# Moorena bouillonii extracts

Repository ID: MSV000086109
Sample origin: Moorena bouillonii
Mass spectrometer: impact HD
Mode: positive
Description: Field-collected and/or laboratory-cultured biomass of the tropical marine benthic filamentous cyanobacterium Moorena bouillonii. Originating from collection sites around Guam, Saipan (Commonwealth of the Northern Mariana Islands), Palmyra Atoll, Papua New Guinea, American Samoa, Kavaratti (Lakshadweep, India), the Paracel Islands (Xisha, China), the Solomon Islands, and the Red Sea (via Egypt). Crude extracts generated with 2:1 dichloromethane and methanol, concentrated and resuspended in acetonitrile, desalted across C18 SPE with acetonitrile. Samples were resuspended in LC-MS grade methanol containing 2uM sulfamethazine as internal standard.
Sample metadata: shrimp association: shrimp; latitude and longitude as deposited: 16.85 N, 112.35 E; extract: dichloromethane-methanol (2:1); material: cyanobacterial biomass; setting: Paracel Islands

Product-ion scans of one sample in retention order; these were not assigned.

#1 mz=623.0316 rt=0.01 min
331.9436 [12]
393.9637 [20]
413.9708 [14]
415.9668 [12]
455.9837 [18]
475.9894 [20]
477.9853 [33]
540.0041 [89]
558.0150 [28]
623.0316 [100]

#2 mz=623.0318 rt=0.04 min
393.9647 [19]
413.9713 [13]
415.9667 [12]
455.9829 [16]
475.9901 [19]
477.9861 [33]
540.0041 [81]
541.0070 [11]
558.0148 [29]
623.0317 [100]

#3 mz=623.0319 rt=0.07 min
393.9642 [19]
413.9713 [11]
415.9666 [11]
455.9827 [17]
475.9899 [18]
477.9860 [30]
540.0044 [79]
541.0085 [10]
558.0160 [26]
623.0319 [100]

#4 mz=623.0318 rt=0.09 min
331.9441 [11]
393.9641 [18]
413.9715 [11]
415.9677 [10]
455.9839 [17]
475.9901 [18]
477.9857 [32]
540.0040 [84]
558.0148 [27]
623.0319 [100]

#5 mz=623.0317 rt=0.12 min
393.9641 [18]
413.9708 [13]
415.9665 [12]
455.9829 [16]
475.9902 [20]
477.9851 [33]
540.0038 [81]
541.0072 [10]
558.0149 [29]
623.0312 [100]

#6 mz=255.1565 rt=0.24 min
108.0529 [26]
171.0684 [6]
191.0988 [12]
197.0754 [40]
209.1114 [6]
212.0984 [16]
225.1065 [8]
240.1317 [100]
241.1345 [12]
255.1563 [33]

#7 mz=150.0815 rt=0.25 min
68.9476 [4]
86.0653 [100]
87.0677 [6]
107.0213 [58]
109.0118 [5]
122.0460 [5]
127.0249 [8]
127.9932 [4]
133.0256 [4]
150.0815 [28]

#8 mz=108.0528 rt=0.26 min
65.0043 [13]
66.0123 [1]
67.0192 [3]
79.0210 [3]
80.0202 [3]
92.0195 [21]
93.0266 [22]
94.0318 [3]
106.0367 [21]
108.0524 [100]

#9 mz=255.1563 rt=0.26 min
108.0524 [11]
180.1542 [7]
191.0987 [10]
197.0758 [41]
204.1089 [9]
212.0986 [18]
225.1081 [7]
240.1319 [100]
241.1346 [14]
255.1565 [34]

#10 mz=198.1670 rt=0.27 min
79.0219 [4]
81.0382 [19]
83.0539 [12]
98.0670 [32]
99.0694 [2]
112.0841 [4]
116.0800 [7]
180.1550 [15]
182.0648 [5]
198.1670 [100]

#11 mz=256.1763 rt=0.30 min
81.0380 [65]
83.0535 [22]
98.0670 [84]
112.0845 [39]
180.1543 [100]
181.1584 [18]
186.0829 [13]
197.0747 [18]
240.1320 [31]
256.1764 [89]

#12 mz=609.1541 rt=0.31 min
211.9816 [10]
250.0366 [9]
348.0795 [8]
350.0941 [5]
382.0865 [8]
420.1394 [100]
421.1428 [23]
422.1396 [7]
549.1323 [4]
609.1543 [61]

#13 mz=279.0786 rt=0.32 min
92.0193 [30]
108.0160 [66]
122.0452 [11]
124.0609 [100]
155.9893 [41]
186.0129 [27]
204.0258 [50]
213.0959 [20]
232.0541 [10]
279.0774 [11]

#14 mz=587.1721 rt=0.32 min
125.0702 [17]
153.0683 [16]
171.0805 [11]
178.0118 [13]
189.9980 [25]
196.0242 [45]
210.0409 [100]
211.0439 [12]
214.0364 [88]
228.0531 [66]

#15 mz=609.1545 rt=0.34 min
211.9816 [9]
250.0364 [9]
348.0787 [7]
350.0939 [6]
382.0865 [8]
420.1395 [100]
421.1426 [23]
422.1394 [7]
549.1306 [4]
609.1545 [62]

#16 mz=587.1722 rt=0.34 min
125.0704 [16]
153.0685 [15]
171.0806 [10]
178.0122 [13]
189.9980 [23]
196.0242 [47]
210.0410 [100]
211.0440 [13]
214.0365 [89]
228.0533 [64]

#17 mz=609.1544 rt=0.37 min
193.0648 [6]
211.9816 [23]
250.0360 [11]
348.0787 [9]
382.0859 [34]
383.0904 [5]
420.1393 [100]
421.1421 [23]
422.1397 [7]
609.1537 [55]

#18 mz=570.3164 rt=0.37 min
134.0716 [100]
135.0750 [10]
164.0853 [16]
179.0503 [10]
180.0819 [8]
210.0949 [17]
262.1300 [33]
333.2085 [44]
334.2108 [10]
361.2044 [31]

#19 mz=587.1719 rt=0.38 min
148.0889 [24]
171.9855 [20]
178.0119 [12]
189.9978 [42]
196.0243 [100]
210.0411 [14]
214.0363 [78]
347.2238 [9]
520.3320 [12]
584.3347 [10]

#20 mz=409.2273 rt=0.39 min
72.0472 [12]
133.0395 [16]
137.0354 [41]
148.0889 [11]
164.0856 [100]
165.0893 [12]
172.1126 [45]
179.0503 [73]
180.0534 [8]
210.0951 [60]

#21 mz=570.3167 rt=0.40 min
134.0718 [100]
135.0747 [11]
164.0859 [11]
179.0505 [8]
210.0949 [18]
262.1309 [27]
333.2075 [34]
334.2119 [7]
361.2036 [24]
362.2067 [7]

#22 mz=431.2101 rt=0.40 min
100.0828 [61]
150.0132 [16]
178.0129 [22]
196.0235 [65]
214.0365 [93]
240.1056 [100]
380.2720 [29]
394.2913 [16]
398.2840 [20]
412.3015 [17]

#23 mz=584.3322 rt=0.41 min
148.0889 [100]
149.0923 [11]
164.0856 [6]
194.0990 [9]
210.0952 [9]
276.1469 [6]
347.2241 [32]
348.2271 [8]
375.2201 [26]
393.2312 [6]

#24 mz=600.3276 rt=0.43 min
131.0240 [12]
148.0890 [35]
149.0369 [10]
164.0853 [17]
210.0949 [100]
211.0982 [14]
363.2195 [21]
391.2155 [15]
409.2272 [27]
600.3266 [16]

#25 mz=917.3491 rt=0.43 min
100.0830 [100]
101.0867 [9]
196.0240 [6]
214.0359 [6]
345.2300 [4]
369.2055 [5]
446.2836 [12]
496.2412 [6]
516.2342 [4]
917.3478 [45]

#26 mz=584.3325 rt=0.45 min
148.0889 [100]
149.0924 [10]
194.0989 [8]
210.0947 [8]
276.1464 [5]
347.2243 [33]
348.2278 [8]
375.2201 [26]
376.2236 [6]
393.2314 [7]

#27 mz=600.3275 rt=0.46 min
131.0243 [14]
148.0891 [44]
149.0373 [13]
164.0858 [21]
210.0948 [100]
211.0978 [14]
363.2209 [24]
391.2140 [15]
409.2278 [30]
600.3269 [19]

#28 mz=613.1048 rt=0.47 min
211.9812 [9]
366.0448 [5]
390.1279 [6]
400.0524 [4]
424.0902 [100]
425.0931 [23]
426.0877 [35]
427.0906 [5]
553.0835 [4]
613.1051 [53]

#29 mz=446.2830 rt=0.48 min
100.0827 [27]
150.0145 [4]
178.0125 [8]
196.0240 [28]
214.0359 [28]
215.0397 [4]
428.2710 [3]
444.0989 [5]
444.2659 [13]
446.2826 [100]

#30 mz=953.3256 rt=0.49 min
100.0830 [100]
101.0867 [6]
152.0293 [3]
196.0229 [4]
214.0351 [3]
516.2339 [4]
917.3510 [15]
918.3522 [7]
919.3449 [7]
953.3268 [40]

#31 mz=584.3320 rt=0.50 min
134.0717 [100]
135.0750 [10]
151.0525 [7]
164.0855 [20]
193.0670 [17]
224.1117 [47]
262.1302 [30]
333.2080 [35]
334.2113 [7]
361.2039 [24]

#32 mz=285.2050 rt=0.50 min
95.0559 [31]
98.0668 [16]
112.0845 [37]
116.0440 [16]
140.0828 [17]
142.1356 [17]
172.1126 [46]
183.1652 [20]
186.1295 [100]
257.2083 [52]

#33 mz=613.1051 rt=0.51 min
100.0826 [54]
142.0990 [39]
187.0771 [22]
196.1512 [31]
224.1477 [100]
342.1816 [47]
358.1785 [19]
424.0894 [80]
426.0880 [28]
613.1048 [37]

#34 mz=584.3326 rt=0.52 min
134.0716 [100]
135.0750 [9]
151.0528 [7]
164.0853 [21]
193.0673 [17]
224.1119 [43]
262.1302 [29]
333.2078 [32]
334.2110 [7]
361.2044 [20]

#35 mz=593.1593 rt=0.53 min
211.9817 [12]
224.1480 [5]
234.0406 [12]
334.0996 [5]
382.0864 [6]
404.1439 [100]
405.1475 [23]
406.1431 [7]
533.1351 [7]
593.1596 [49]

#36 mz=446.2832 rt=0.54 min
100.0832 [2]
145.0782 [1]
181.0512 [2]
196.0252 [1]
198.0382 [1]
214.0362 [2]
428.2706 [8]
429.2744 [3]
444.2679 [15]
446.2824 [100]

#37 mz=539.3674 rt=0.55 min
100.0831 [6]
113.0323 [22]
144.0784 [34]
145.0816 [3]
146.0943 [10]
396.2685 [3]
412.2635 [19]
413.2667 [5]
507.3394 [3]
539.3672 [100]

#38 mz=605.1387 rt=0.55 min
171.9858 [19]
174.0014 [8]
178.0121 [12]
189.9979 [48]
196.0242 [41]
210.0410 [100]
211.0442 [11]
214.0363 [75]
215.0390 [8]
228.0529 [48]

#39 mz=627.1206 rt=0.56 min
211.9816 [12]
250.0369 [7]
400.0528 [7]
404.1442 [9]
438.1064 [100]
439.1095 [22]
440.1042 [36]
441.1070 [6]
567.0981 [6]
627.1211 [62]

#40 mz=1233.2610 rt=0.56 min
438.1070 [7]
440.1046 [3]
627.1212 [100]
628.1241 [32]
629.1210 [47]
630.1238 [12]
631.1246 [6]

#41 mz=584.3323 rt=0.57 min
134.0722 [100]
135.0748 [14]
151.0528 [7]
164.0851 [23]
193.0674 [18]
224.1121 [41]
262.1309 [27]
333.2083 [35]
361.2042 [24]
558.0143 [8]

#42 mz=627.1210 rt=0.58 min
211.9816 [13]
250.0367 [9]
366.0457 [6]
400.0526 [8]
404.1435 [8]
438.1061 [100]
439.1101 [22]
440.1042 [37]
441.1075 [6]
627.1208 [58]

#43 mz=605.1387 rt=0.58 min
171.9859 [21]
174.0013 [8]
178.0120 [13]
189.9978 [48]
196.0241 [43]
210.0410 [100]
211.0441 [12]
214.0363 [79]
215.0394 [9]
228.0530 [47]

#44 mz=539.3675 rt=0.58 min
100.0830 [5]
113.0324 [20]
126.0652 [3]
144.0784 [32]
145.0813 [3]
146.0944 [10]
396.2673 [2]
412.2638 [18]
413.2677 [4]
539.3671 [100]

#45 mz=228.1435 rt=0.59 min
71.0389 [7]
79.0206 [7]
86.0655 [100]
100.0829 [31]
105.0048 [12]
105.0436 [15]
106.0088 [5]
197.0187 [5]
211.0378 [6]
212.0486 [7]

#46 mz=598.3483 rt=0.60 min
148.0890 [100]
149.0923 [11]
164.0857 [6]
194.0987 [8]
224.1119 [13]
276.1471 [6]
347.2242 [28]
348.2282 [6]
375.2202 [20]
598.3479 [8]

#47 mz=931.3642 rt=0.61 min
100.0829 [100]
101.0864 [7]
196.0234 [3]
210.0409 [17]
211.0443 [3]
214.0372 [6]
228.0531 [12]
516.2348 [4]
704.2997 [5]
931.3638 [61]

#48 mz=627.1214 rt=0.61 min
100.0829 [15]
211.9818 [12]
224.1488 [10]
358.1770 [12]
404.1436 [10]
438.1065 [100]
439.1090 [22]
440.1050 [36]
624.0344 [42]
627.1208 [56]

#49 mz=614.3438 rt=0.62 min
131.0239 [21]
148.0889 [46]
164.0855 [27]
193.0676 [16]
208.1156 [26]
210.0951 [100]
224.1119 [68]
363.2198 [44]
391.2154 [29]
614.3441 [27]

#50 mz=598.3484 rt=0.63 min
148.0890 [100]
149.0924 [11]
164.0856 [7]
194.0990 [8]
224.1118 [13]
276.1467 [6]
347.2243 [27]
348.2272 [6]
375.2199 [19]
598.3483 [7]

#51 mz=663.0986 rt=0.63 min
211.9816 [8]
400.0529 [8]
438.1063 [100]
439.1093 [21]
440.1041 [32]
627.1206 [99]
628.1237 [29]
629.1183 [39]
630.1207 [8]
663.0977 [30]

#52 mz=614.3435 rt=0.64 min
131.0241 [22]
148.0891 [52]
164.0857 [27]
208.1158 [20]
210.0950 [100]
224.1118 [72]
342.1816 [30]
363.2196 [42]
391.2159 [25]
614.3436 [26]

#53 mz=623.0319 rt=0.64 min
393.9641 [18]
413.9710 [10]
415.9666 [10]
455.9829 [16]
475.9897 [17]
477.9860 [31]
540.0044 [80]
541.0075 [10]
558.0150 [26]
623.0321 [100]

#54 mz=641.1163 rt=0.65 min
155.9891 [7]
171.9857 [19]
174.0014 [8]
178.0121 [13]
189.9978 [46]
196.0243 [38]
210.0411 [100]
211.0440 [11]
214.0364 [62]
228.0530 [45]

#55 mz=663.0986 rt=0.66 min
211.9818 [8]
438.1063 [100]
439.1099 [21]
440.1041 [32]
567.0989 [7]
627.1210 [92]
628.1240 [27]
629.1185 [36]
630.1219 [8]
663.0980 [28]

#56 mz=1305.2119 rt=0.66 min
438.1058 [4]
627.1210 [28]
628.1247 [8]
629.1194 [12]
663.0984 [100]
664.1013 [30]
665.0963 [74]
666.0981 [21]
667.0945 [16]
668.0964 [4]

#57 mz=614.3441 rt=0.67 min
100.0831 [50]
100.9943 [30]
142.0989 [27]
187.0774 [36]
210.0948 [17]
215.0747 [24]
224.1120 [12]
314.1861 [16]
342.1821 [100]
343.1846 [19]

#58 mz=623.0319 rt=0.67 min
393.9640 [15]
413.9720 [9]
415.9663 [11]
455.9837 [14]
475.9895 [17]
477.9858 [30]
540.0046 [75]
541.0072 [8]
558.0152 [26]
623.0319 [100]

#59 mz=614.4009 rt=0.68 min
100.0830 [63]
100.9943 [42]
142.0987 [34]
187.0771 [47]
188.0807 [4]
210.0949 [5]
215.0744 [25]
314.1859 [17]
342.1820 [100]
343.1857 [19]

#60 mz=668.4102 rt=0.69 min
173.0217 [8]
224.1485 [11]
255.0701 [9]
287.0986 [26]
382.1768 [15]
414.2043 [21]
440.1037 [9]
495.2647 [14]
636.3842 [10]
668.4103 [100]

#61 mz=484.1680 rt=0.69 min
100.0831 [88]
155.9891 [13]
174.0014 [7]
178.0119 [19]
196.0241 [56]
210.0412 [63]
211.0438 [8]
214.0364 [100]
215.0396 [11]
228.0530 [22]

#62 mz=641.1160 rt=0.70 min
155.9894 [8]
171.9856 [19]
174.0014 [7]
178.0123 [11]
189.9979 [47]
196.0243 [38]
210.0408 [100]
211.0443 [10]
214.0366 [67]
228.0529 [48]

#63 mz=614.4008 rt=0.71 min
100.0830 [63]
100.9942 [44]
142.0987 [33]
187.0773 [43]
188.0809 [4]
215.0744 [27]
314.1495 [4]
314.1856 [16]
342.1820 [100]
343.1846 [20]

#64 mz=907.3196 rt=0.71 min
100.0830 [100]
210.0412 [29]
214.0363 [10]
228.0531 [19]
456.2117 [7]
644.2781 [7]
871.3422 [33]
872.3459 [15]
873.3412 [15]
907.3190 [46]

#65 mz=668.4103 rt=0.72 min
173.0214 [7]
224.1481 [11]
255.0705 [10]
287.0983 [26]
382.1759 [16]
414.2040 [22]
495.2644 [14]
527.2921 [8]
636.3841 [10]
668.4099 [100]

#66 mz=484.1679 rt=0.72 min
100.0830 [97]
155.9886 [13]
174.0016 [7]
178.0118 [17]
196.0243 [53]
210.0407 [67]
211.0444 [8]
214.0363 [100]
215.0399 [13]
228.0530 [20]

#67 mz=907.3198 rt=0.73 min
100.0829 [100]
101.0860 [6]
210.0408 [27]
214.0364 [10]
228.0528 [19]
456.2113 [6]
871.3420 [26]
872.3449 [11]
873.3405 [11]
907.3187 [36]

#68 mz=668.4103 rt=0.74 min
173.0217 [8]
224.1483 [12]
255.0700 [10]
287.0977 [27]
382.1753 [13]
414.2033 [21]
495.2642 [14]
527.2902 [8]
636.3836 [10]
668.4098 [100]

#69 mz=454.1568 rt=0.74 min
100.0828 [84]
150.0143 [6]
155.9888 [13]
178.0116 [20]
196.0243 [49]
197.0275 [6]
210.0408 [57]
214.0363 [100]
215.0389 [9]
228.0527 [18]

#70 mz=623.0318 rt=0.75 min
393.9636 [16]
413.9714 [10]
415.9669 [11]
455.9832 [14]
475.9896 [14]
477.9863 [26]
540.0041 [73]
541.0057 [9]
558.0151 [25]
623.0319 [100]

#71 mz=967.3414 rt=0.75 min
100.0831 [100]
101.0864 [7]
210.0409 [16]
228.0526 [8]
516.2358 [5]
931.3633 [22]
932.3672 [11]
933.3668 [12]
934.3708 [4]
967.3430 [44]

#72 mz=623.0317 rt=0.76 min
393.9641 [18]
413.9713 [12]
415.9676 [11]
455.9830 [16]
475.9897 [17]
477.9860 [31]
540.0043 [81]
541.0082 [10]
558.0156 [27]
623.0314 [100]

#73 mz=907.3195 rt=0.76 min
100.0830 [100]
101.0862 [8]
210.0411 [30]
214.0368 [12]
228.0534 [17]
456.2125 [7]
871.3427 [29]
872.3454 [14]
873.3442 [15]
907.3200 [38]

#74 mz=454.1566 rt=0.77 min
100.0830 [55]
196.0246 [41]
210.0408 [34]
214.0361 [66]
228.0518 [11]
250.0365 [13]
350.0969 [12]
420.1396 [24]
422.1530 [14]
452.1667 [100]

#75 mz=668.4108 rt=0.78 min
210.1312 [10]
224.1481 [11]
255.0701 [9]
287.0981 [18]
386.1728 [15]
414.2044 [13]
495.2616 [13]
509.2812 [12]
666.3939 [15]
668.4088 [100]

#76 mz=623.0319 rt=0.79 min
331.9450 [11]
393.9641 [19]
413.9707 [13]
415.9663 [11]
455.9834 [17]
475.9903 [19]
477.9855 [32]
540.0046 [83]
558.0154 [29]
623.0320 [100]

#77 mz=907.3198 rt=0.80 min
100.0830 [100]
210.0406 [25]
214.0363 [10]
228.0524 [20]
456.1135 [9]
456.2155 [7]
871.3430 [28]
872.3447 [14]
873.3381 [14]
907.3150 [37]

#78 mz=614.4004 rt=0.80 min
100.0828 [69]
100.9936 [26]
142.0988 [39]
148.0883 [96]
156.1161 [17]
187.0781 [35]
215.0738 [23]
314.1870 [18]
342.1815 [100]
343.1844 [19]

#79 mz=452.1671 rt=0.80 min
100.0826 [14]
196.0232 [7]
198.0397 [9]
210.0405 [7]
214.0360 [20]
250.0362 [24]
350.0942 [23]
420.1390 [42]
421.1419 [10]
452.1665 [100]

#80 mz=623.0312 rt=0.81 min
331.9436 [10]
393.9642 [19]
413.9719 [13]
415.9663 [11]
455.9835 [18]
475.9891 [19]
477.9855 [32]
540.0045 [84]
558.0163 [27]
623.0314 [100]

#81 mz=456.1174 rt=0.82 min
100.0828 [8]
196.0240 [9]
214.0359 [13]
222.0021 [10]
250.0365 [20]
251.0416 [11]
252.0169 [9]
420.1407 [8]
453.1686 [7]
456.1169 [100]

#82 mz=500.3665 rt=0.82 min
86.0654 [11]
100.0828 [25]
142.0989 [100]
143.1021 [10]
156.1167 [7]
200.1465 [27]
214.1631 [18]
228.1441 [11]
242.1598 [15]
341.2334 [6]

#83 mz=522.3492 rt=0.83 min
142.0987 [10]
154.0616 [6]
155.0449 [9]
250.1271 [9]
264.1442 [10]
268.1386 [100]
269.1418 [13]
381.2289 [43]
382.2319 [9]
522.3486 [95]

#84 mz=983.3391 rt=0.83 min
100.0829 [96]
144.0780 [100]
210.0408 [32]
228.0525 [17]
361.2247 [14]
945.3784 [11]
947.3632 [25]
948.3593 [13]
981.3544 [25]
983.3403 [70]

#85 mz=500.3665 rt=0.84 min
86.0653 [11]
100.0830 [77]
142.0989 [100]
143.1024 [8]
200.1465 [41]
201.1497 [5]
214.1632 [39]
215.1669 [6]
228.1435 [32]
242.1602 [32]

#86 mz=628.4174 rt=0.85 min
100.0831 [42]
100.9943 [29]
156.1161 [30]
173.0604 [38]
201.0576 [22]
211.9816 [9]
300.1693 [12]
328.1657 [100]
329.1692 [20]
400.0528 [14]

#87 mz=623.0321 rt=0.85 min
331.9441 [10]
393.9637 [15]
413.9715 [10]
415.9677 [10]
455.9831 [14]
475.9901 [16]
477.9862 [29]
540.0036 [80]
558.0154 [24]
623.0314 [100]

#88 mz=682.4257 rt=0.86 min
173.0213 [10]
210.1317 [14]
241.0528 [8]
273.0810 [21]
368.1592 [13]
400.1876 [20]
495.2637 [15]
527.2916 [8]
650.3996 [9]
682.4255 [100]

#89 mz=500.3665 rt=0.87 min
86.0656 [13]
100.0830 [100]
101.0860 [8]
142.0988 [83]
143.1026 [7]
200.1465 [51]
214.1630 [46]
215.1661 [8]
228.1436 [47]
242.1601 [38]

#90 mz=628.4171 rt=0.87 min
100.0831 [41]
100.9944 [28]
156.1161 [28]
173.0602 [34]
201.0578 [22]
210.1317 [7]
300.1695 [12]
328.1659 [100]
329.1689 [19]
595.0942 [8]

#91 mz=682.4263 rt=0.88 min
173.0217 [9]
210.1313 [12]
241.0525 [6]
273.0818 [18]
368.1603 [12]
400.1882 [22]
495.2641 [15]
527.2915 [9]
650.3999 [9]
682.4261 [100]

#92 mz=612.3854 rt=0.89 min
87.0491 [15]
100.0830 [100]
100.9940 [15]
142.0987 [56]
187.0775 [29]
213.0587 [14]
215.0744 [19]
312.1709 [26]
340.1663 [78]
342.1821 [83]

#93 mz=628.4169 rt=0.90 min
86.0653 [13]
100.0831 [25]
100.9943 [34]
156.1162 [32]
173.0603 [18]
187.0771 [23]
215.0748 [15]
300.1692 [11]
328.1657 [100]
329.1689 [18]

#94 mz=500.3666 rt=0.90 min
86.0656 [14]
100.0829 [100]
142.0988 [70]
143.1019 [7]
200.1464 [64]
201.1497 [8]
214.1630 [46]
228.1435 [56]
229.1469 [8]
242.1600 [34]

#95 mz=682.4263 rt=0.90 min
173.0216 [10]
210.1315 [9]
273.0816 [8]
287.0987 [16]
368.1607 [16]
400.1880 [24]
495.2650 [17]
527.2914 [9]
650.4004 [10]
682.4261 [100]

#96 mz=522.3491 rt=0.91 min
141.0282 [17]
142.0982 [11]
154.0615 [20]
155.0459 [17]
250.1274 [28]
264.1438 [14]
268.1389 [40]
381.2293 [47]
382.2316 [10]
522.3485 [100]

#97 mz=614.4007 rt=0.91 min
100.0830 [100]
100.9943 [20]
142.0990 [57]
156.1156 [15]
187.0769 [42]
215.0736 [22]
312.1704 [20]
340.1659 [58]
342.1819 [98]
343.1855 [21]

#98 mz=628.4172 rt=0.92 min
86.0652 [20]
100.0827 [7]
100.9944 [33]
156.1159 [29]
173.0599 [5]
187.0773 [35]
215.0743 [26]
300.1693 [12]
328.1657 [100]
329.1688 [17]

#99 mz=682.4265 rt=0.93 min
173.0216 [9]
210.1312 [7]
255.0705 [7]
287.0982 [22]
368.1603 [14]
400.1881 [24]
495.2645 [15]
527.2922 [9]
650.3992 [9]
682.4258 [100]

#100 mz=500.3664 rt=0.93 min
86.0651 [21]
100.0834 [100]
101.0870 [8]
142.0987 [54]
200.1468 [47]
214.1631 [67]
215.1652 [7]
228.1435 [42]
242.1601 [37]
243.1646 [10]
